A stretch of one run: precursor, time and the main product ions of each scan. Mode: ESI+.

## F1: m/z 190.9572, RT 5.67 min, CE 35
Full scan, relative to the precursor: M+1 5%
TOP, > 60 %: [108.905]
HIGH, 25–60 %: [149.931	167.941]
MID, 5–25 %: [190.957]

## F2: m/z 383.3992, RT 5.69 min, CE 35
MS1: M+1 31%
TOP, > 60 %: [193.134	218.052]
HIGH, 25–60 %: [313.176]
MID, 5–25 %: [79.023	112.021	123.087	197.206	211.818	220.048	275.313	301.979	332.097	365.207	379.337]

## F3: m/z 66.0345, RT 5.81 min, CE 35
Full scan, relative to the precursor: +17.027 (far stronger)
TOP, > 60 %: [66.035]
LOW, ≤ 5 %: [51.229	52.366	52.946	62.420]

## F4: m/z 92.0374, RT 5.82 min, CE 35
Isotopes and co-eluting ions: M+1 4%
TOP, > 60 %: [52.019]
MID, 5–25 %: [65.027	70.000	73.073	92.038]

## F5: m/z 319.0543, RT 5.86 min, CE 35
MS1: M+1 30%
TOP, > 60 %: [234.077]
HIGH, 25–60 %: [144.993]
MID, 5–25 %: [112.074]
LOW, ≤ 5 %: [95.086]

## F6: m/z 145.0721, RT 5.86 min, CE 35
TOP, > 60 %: [145.072]
MID, 5–25 %: [101.055]
LOW, ≤ 5 %: [100.079	100.086	101.062	101.083	102.059	121.966	130.053	130.060	131.057]

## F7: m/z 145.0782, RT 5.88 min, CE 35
TOP, > 60 %: [145.078]
MID, 5–25 %: [100.079	100.086	101.055	101.062	102.059	130.053]
LOW, ≤ 5 %: [101.083	121.966	130.060	131.057]

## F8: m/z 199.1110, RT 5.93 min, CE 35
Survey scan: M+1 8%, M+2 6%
TOP, > 60 %: [154.053]
MID, 5–25 %: [74.097]
LOW, ≤ 5 %: [155.082]

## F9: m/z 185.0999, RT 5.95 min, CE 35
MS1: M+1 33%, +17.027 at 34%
TOP, > 60 %: [185.100]
MID, 5–25 %: [112.076	170.077]
LOW, ≤ 5 %: [67.914	99.090	99.903	139.094	165.831]

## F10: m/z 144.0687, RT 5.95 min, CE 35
TOP, > 60 %: [144.069]
LOW, ≤ 5 %: [99.076	99.082	100.052	100.058	100.079	100.086	101.055	101.062	102.059	129.050	129.056	130.053]

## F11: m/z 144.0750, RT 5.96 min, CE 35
TOP, > 60 %: [144.075]
MID, 5–25 %: [99.076	100.052	100.058	101.055]
LOW, ≤ 5 %: [99.082	100.079	100.086	101.061	121.966	129.050	129.056	130.053]

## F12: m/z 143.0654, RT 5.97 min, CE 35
TOP, > 60 %: [143.066]
LOW, ≤ 5 %: [98.073	98.079	99.049	99.055	99.076	99.082	100.052	100.058	101.055	128.047	128.053	129.050]

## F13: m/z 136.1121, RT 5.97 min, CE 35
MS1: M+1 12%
TOP, > 60 %: [136.112]
LOW, ≤ 5 %: [121.089]

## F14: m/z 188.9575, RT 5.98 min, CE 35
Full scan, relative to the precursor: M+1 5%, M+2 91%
TOP, > 60 %: [106.905]
HIGH, 25–60 %: [147.931	165.942]
MID, 5–25 %: [188.958]

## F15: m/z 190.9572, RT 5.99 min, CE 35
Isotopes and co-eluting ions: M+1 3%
TOP, > 60 %: [108.905]
HIGH, 25–60 %: [149.931	167.941]
MID, 5–25 %: [190.957]

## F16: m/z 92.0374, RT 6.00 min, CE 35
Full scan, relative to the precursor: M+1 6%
TOP, > 60 %: [52.019]
MID, 5–25 %: [65.027	67.236	67.286	67.324	73.135	73.144	73.147	73.150	76.290	76.351	82.541	92.037]

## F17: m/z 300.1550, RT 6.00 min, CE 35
TOP, > 60 %: [62.061	177.066	220.866]
HIGH, 25–60 %: [89.060	115.965	143.071	149.071	215.076	220.877	237.087	255.099	271.277	272.149	282.278]

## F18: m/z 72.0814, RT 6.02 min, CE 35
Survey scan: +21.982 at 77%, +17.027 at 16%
TOP, > 60 %: [72.081]
MID, 5–25 %: [55.055	57.058]
LOW, ≤ 5 %: [56.050]

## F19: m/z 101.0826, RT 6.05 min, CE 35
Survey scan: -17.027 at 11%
TOP, > 60 %: [101.083]
LOW, ≤ 5 %: [59.061	85.056]

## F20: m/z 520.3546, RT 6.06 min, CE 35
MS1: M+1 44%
TOP, > 60 %: [251.047	307.108	363.171	419.233]
HIGH, 25–60 %: [57.071	139.176	146.080	161.129	183.871	250.852	520.354]

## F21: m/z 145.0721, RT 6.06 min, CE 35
TOP, > 60 %: [145.072]
MID, 5–25 %: [101.055]
LOW, ≤ 5 %: [100.080	100.086	101.061	101.083	102.059	121.966	130.053	130.060	131.057]

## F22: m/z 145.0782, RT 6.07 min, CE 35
TOP, > 60 %: [145.079]
MID, 5–25 %: [100.079	100.086	101.055	101.062]
LOW, ≤ 5 %: [101.083	102.059	121.966	130.053	130.060	131.057]

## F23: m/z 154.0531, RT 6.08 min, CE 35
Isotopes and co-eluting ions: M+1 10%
TOP, > 60 %: [154.053]
MID, 5–25 %: [58.066	59.074]
LOW, ≤ 5 %: [73.089	109.065]

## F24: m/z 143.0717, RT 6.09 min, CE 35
TOP, > 60 %: [143.072]
MID, 5–25 %: [98.073	98.079	99.049	99.076	100.052	128.047]
LOW, ≤ 5 %: [99.055	100.058	101.055	128.053	129.050]

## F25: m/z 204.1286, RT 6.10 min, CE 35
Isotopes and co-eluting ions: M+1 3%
TOP, > 60 %: [146.075]
MID, 5–25 %: [59.061]

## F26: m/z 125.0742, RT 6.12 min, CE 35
TOP, > 60 %: [102.059]
MID, 5–25 %: [102.022	120.033	125.071	125.075]

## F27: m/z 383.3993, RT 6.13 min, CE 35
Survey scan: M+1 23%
TOP, > 60 %: [193.134]
HIGH, 25–60 %: [165.139	313.176]
MID, 5–25 %: [65.997	129.040	145.086	196.170	223.187	270.335	311.766	364.866]

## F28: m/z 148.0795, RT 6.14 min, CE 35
TOP, > 60 %: [148.080]
HIGH, 25–60 %: [106.905]
MID, 5–25 %: [101.083	102.059]

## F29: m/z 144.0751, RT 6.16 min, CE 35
TOP, > 60 %: [144.075]
MID, 5–25 %: [99.076	100.052	100.058	101.055]
LOW, ≤ 5 %: [99.082	100.079	100.086	101.061	102.059	129.050	129.056	130.053]

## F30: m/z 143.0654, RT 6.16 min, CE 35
TOP, > 60 %: [143.065]
MID, 5–25 %: [100.052]
LOW, ≤ 5 %: [98.073	98.079	99.049	99.055	99.076	100.058	101.055	128.046	128.053	129.050]

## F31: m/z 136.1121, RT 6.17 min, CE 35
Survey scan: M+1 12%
TOP, > 60 %: [136.112]
LOW, ≤ 5 %: [121.089]

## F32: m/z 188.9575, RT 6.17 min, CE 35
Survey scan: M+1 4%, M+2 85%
TOP, > 60 %: [106.905]
HIGH, 25–60 %: [147.931	165.942]
MID, 5–25 %: [188.958]

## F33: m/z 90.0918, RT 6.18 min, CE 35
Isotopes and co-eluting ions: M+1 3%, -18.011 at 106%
TOP, > 60 %: [72.081	90.092]
MID, 5–25 %: [70.066]

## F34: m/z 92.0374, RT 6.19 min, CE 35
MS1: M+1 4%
TOP, > 60 %: [52.019]
MID, 5–25 %: [51.481	54.730	56.272	65.027	66.879	92.037]

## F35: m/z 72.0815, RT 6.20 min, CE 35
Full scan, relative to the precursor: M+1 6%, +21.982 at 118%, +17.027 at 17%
TOP, > 60 %: [72.081]
MID, 5–25 %: [55.055	57.058]
LOW, ≤ 5 %: [56.050	70.066]

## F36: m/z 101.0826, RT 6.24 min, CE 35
TOP, > 60 %: [101.083]
LOW, ≤ 5 %: [59.061]

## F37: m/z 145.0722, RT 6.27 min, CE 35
TOP, > 60 %: [145.072]
MID, 5–25 %: [101.055]
LOW, ≤ 5 %: [100.079	100.086	101.061	101.083	102.059	121.966	130.053	130.060	131.057]

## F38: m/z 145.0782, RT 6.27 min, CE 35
TOP, > 60 %: [145.078]
MID, 5–25 %: [100.079	100.086	101.055	101.061]
LOW, ≤ 5 %: [101.083	102.059	121.966	130.053	130.060	131.056]

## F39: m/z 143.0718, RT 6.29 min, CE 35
TOP, > 60 %: [143.072]
MID, 5–25 %: [98.073	99.049	99.076	100.052	128.047]
LOW, ≤ 5 %: [98.079	99.055	100.058	101.055	128.053	129.050]

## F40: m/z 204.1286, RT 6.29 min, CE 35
TOP, > 60 %: [146.075]
MID, 5–25 %: [59.061]

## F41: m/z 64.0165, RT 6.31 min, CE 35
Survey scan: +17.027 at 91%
TOP, > 60 %: [51.809	64.019]

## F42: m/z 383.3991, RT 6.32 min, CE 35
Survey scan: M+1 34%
TOP, > 60 %: [193.133]
HIGH, 25–60 %: [128.954	313.175]
MID, 5–25 %: [78.000	79.063	118.918	147.888	161.912	163.828	226.882]

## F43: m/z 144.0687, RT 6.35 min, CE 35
TOP, > 60 %: [144.069]
LOW, ≤ 5 %: [99.076	99.082	100.052	100.058	100.079	101.055	101.061	102.059	129.050	129.056	130.053	130.059]

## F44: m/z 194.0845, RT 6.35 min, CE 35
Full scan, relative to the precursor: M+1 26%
TOP, > 60 %: [72.082	194.085]
MID, 5–25 %: [71.074	123.011	135.044	147.081]
LOW, ≤ 5 %: [58.066	141.022]

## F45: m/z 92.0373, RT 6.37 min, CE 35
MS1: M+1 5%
TOP, > 60 %: [52.019]
MID, 5–25 %: [65.027	67.059	92.037]

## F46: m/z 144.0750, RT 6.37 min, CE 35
TOP, > 60 %: [99.076	100.058	101.055]
HIGH, 25–60 %: [100.079	129.050	130.053]
MID, 5–25 %: [121.966]

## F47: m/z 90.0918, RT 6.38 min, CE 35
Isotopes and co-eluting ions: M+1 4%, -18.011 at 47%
TOP, > 60 %: [72.082	90.092]
MID, 5–25 %: [70.066]

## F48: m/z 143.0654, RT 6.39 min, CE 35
TOP, > 60 %: [143.066]
LOW, ≤ 5 %: [98.073	98.079	99.049	99.055	99.076	100.052	100.058	101.055	128.047	128.053	129.050]

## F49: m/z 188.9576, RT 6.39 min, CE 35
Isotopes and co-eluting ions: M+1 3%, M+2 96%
TOP, > 60 %: [106.905]
HIGH, 25–60 %: [147.931	165.942]
MID, 5–25 %: [188.958]

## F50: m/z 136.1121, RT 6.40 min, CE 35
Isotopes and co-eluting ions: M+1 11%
TOP, > 60 %: [136.112]
LOW, ≤ 5 %: [121.089]

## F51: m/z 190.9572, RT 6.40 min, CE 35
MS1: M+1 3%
TOP, > 60 %: [108.905]
HIGH, 25–60 %: [149.931	167.941]
MID, 5–25 %: [190.957]

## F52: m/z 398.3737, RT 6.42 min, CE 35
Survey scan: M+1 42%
TOP, > 60 %: [58.997	193.119	226.896	338.341	378.187]

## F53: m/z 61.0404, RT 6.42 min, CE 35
TOP, > 60 %: [61.040]
LOW, ≤ 5 %: [61.061]

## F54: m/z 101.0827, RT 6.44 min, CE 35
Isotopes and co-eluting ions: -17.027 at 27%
TOP, > 60 %: [101.083]
LOW, ≤ 5 %: [59.061	73.077	74.097	78.871]

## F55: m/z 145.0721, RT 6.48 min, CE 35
TOP, > 60 %: [145.072]
MID, 5–25 %: [101.055	101.061]
LOW, ≤ 5 %: [100.079	100.086	101.083	102.059	121.966	130.053	130.059	131.057]

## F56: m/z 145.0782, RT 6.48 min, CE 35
TOP, > 60 %: [145.079]
MID, 5–25 %: [100.079	100.086	101.055	101.062	102.059	130.053]
LOW, ≤ 5 %: [101.083	121.966	130.060	131.057]

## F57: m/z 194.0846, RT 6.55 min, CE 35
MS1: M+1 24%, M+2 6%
TOP, > 60 %: [72.081	194.085]
MID, 5–25 %: [71.074	123.011	135.044	147.080]
LOW, ≤ 5 %: [58.066	141.022]

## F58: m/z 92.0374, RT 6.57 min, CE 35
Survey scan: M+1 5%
TOP, > 60 %: [52.019]
MID, 5–25 %: [55.028	60.032	65.027	72.973	73.027	92.038]

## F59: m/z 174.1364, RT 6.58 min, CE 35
TOP, > 60 %: [128.131]
MID, 5–25 %: [127.125	174.137]
LOW, ≤ 5 %: [93.058	110.060]

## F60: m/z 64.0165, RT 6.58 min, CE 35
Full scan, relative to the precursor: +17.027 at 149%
TOP, > 60 %: [64.019]
HIGH, 25–60 %: [54.538]

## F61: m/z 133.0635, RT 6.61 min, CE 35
TOP, > 60 %: [70.068	72.081	82.051	88.093	122.058	133.064]

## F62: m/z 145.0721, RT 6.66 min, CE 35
TOP, > 60 %: [145.072]
MID, 5–25 %: [100.079	101.055	121.966]
LOW, ≤ 5 %: [62.930	100.086	101.062	101.083	102.059	130.053	130.060]

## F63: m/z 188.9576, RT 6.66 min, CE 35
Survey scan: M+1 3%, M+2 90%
TOP, > 60 %: [106.905]
HIGH, 25–60 %: [147.931	165.942]
MID, 5–25 %: [188.958]

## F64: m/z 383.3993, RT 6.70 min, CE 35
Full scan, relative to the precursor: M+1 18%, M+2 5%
TOP, > 60 %: [193.133	218.765]
HIGH, 25–60 %: [128.954	313.174	365.208]
MID, 5–25 %: [127.137	133.992	165.139	180.961	203.983	252.821	314.152	314.728	362.042]

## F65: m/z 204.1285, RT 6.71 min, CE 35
TOP, > 60 %: [146.075]
MID, 5–25 %: [146.839	156.166	163.061	187.123	194.215]

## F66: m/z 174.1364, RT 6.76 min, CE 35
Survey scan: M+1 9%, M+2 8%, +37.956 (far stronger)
TOP, > 60 %: [128.131]
MID, 5–25 %: [127.125	174.137]

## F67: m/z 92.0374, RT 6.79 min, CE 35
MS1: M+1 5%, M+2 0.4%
TOP, > 60 %: [52.019]
MID, 5–25 %: [65.027	66.022	92.037]

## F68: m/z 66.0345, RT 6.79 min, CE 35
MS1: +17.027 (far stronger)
TOP, > 60 %: [66.035]
LOW, ≤ 5 %: [53.519	53.618	57.403	57.694	64.497]

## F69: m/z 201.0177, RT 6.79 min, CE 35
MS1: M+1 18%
TOP, > 60 %: [172.996	178.002	196.013]
HIGH, 25–60 %: [154.986]
MID, 5–25 %: [63.973	98.984	107.094	141.091	184.134	201.018]

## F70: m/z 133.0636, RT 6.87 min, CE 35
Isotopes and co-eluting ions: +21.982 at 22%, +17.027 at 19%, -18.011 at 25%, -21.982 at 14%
TOP, > 60 %: [50.963	72.082	79.012	80.998	88.022	105.046	108.135]

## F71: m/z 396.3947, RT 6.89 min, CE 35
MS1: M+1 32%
TOP, > 60 %: [128.954]
HIGH, 25–60 %: [51.910	59.061	67.055	87.958	127.031	144.928	196.169	213.197	226.934	295.702	380.949]

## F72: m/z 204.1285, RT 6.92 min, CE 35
TOP, > 60 %: [146.076]
HIGH, 25–60 %: [104.071	144.927	162.099]
MID, 5–25 %: [70.011	107.907	136.068]

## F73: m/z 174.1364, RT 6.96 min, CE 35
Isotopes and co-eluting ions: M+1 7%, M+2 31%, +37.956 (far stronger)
TOP, > 60 %: [128.131]
MID, 5–25 %: [127.125	174.136]

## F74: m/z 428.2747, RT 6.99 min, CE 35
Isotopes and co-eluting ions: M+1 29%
TOP, > 60 %: [325.330]
HIGH, 25–60 %: [79.104	95.994	210.937	237.117	351.382]

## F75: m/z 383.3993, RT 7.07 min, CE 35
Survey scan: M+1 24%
TOP, > 60 %: [193.134	217.826]
MID, 5–25 %: [61.888	80.062	124.053	128.954	213.196	305.157	313.175	381.237]

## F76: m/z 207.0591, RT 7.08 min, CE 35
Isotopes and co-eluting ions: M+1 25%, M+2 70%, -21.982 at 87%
TOP, > 60 %: [184.043]
HIGH, 25–60 %: [207.060]
MID, 5–25 %: [51.929	55.998	57.034	65.051	78.965	79.095	121.973	136.950	189.080]

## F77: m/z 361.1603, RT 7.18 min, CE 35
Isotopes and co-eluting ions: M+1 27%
TOP, > 60 %: [361.160]
MID, 5–25 %: [128.954	283.128	302.147	333.129]
LOW, ≤ 5 %: [160.990	175.076	197.093	258.121	271.129	346.138]

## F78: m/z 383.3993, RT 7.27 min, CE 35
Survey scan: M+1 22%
TOP, > 60 %: [193.134	217.815]
HIGH, 25–60 %: [128.954]
MID, 5–25 %: [58.050	79.005	93.123	135.105	313.175	337.964]

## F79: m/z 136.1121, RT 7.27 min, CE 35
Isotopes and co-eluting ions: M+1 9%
TOP, > 60 %: [136.112]
LOW, ≤ 5 %: [121.089]

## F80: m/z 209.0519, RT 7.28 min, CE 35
TOP, > 60 %: [145.009	163.020]
HIGH, 25–60 %: [168.025]
MID, 5–25 %: [59.088	98.934	109.961	134.844	151.898	153.110	186.041]

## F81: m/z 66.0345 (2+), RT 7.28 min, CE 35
TOP, > 60 %: [66.035]
LOW, ≤ 5 %: [55.503	61.739	64.007	64.038	75.857	81.824	85.658	120.946]

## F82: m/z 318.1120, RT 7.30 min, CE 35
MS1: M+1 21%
TOP, > 60 %: [290.090	295.096	313.106]
HIGH, 25–60 %: [128.954	248.043	254.033	288.075	300.144]
MID, 5–25 %: [270.065	272.044	272.080	272.149	294.925	318.112]

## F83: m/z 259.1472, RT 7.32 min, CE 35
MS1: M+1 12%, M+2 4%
TOP, > 60 %: [212.976	217.159	220.778]
HIGH, 25–60 %: [57.071	114.092	133.101	161.132	175.112	187.108	190.880	199.148	223.912	231.174	235.993]

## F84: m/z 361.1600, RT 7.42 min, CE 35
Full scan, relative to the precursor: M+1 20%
TOP, > 60 %: [361.161]
MID, 5–25 %: [128.954	228.111	283.129	302.147]
LOW, ≤ 5 %: [63.945	226.910	227.101	239.757	269.114	271.129	317.081	333.129	333.249]

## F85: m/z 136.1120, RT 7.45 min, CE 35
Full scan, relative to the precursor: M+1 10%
TOP, > 60 %: [136.112]
LOW, ≤ 5 %: [121.089]

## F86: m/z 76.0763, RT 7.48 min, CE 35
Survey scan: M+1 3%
TOP, > 60 %: [58.066	59.074	76.076]

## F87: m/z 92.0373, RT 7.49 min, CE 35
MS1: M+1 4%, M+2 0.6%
TOP, > 60 %: [52.019]
MID, 5–25 %: [65.027	72.055	92.037]

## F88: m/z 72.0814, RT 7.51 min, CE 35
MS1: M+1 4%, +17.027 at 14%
TOP, > 60 %: [72.081]
MID, 5–25 %: [55.055	57.058]
LOW, ≤ 5 %: [56.050]

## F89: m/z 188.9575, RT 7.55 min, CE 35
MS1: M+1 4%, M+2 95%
TOP, > 60 %: [106.905]
HIGH, 25–60 %: [147.931	165.942]
MID, 5–25 %: [188.958]

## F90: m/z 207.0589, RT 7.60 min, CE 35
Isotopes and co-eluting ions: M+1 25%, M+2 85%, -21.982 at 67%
TOP, > 60 %: [184.043]
HIGH, 25–60 %: [207.059]
MID, 5–25 %: [121.974	128.954	129.145	143.030	176.910	198.971]

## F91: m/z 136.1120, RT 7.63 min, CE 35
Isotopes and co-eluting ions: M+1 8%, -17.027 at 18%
TOP, > 60 %: [136.112]
LOW, ≤ 5 %: [121.089]

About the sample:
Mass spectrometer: Q Exactive
Treatment: 13C7,15N-labelled homarine
Time: 6 hours
Setting: Puget Sound seawater, 8 m depth, summer
Latitude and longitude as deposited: 48.15 N, 123.01 W
Method: HILIC positive mode DDA
Dose: 90 nM
Material: marine particulate matter on filter
Title: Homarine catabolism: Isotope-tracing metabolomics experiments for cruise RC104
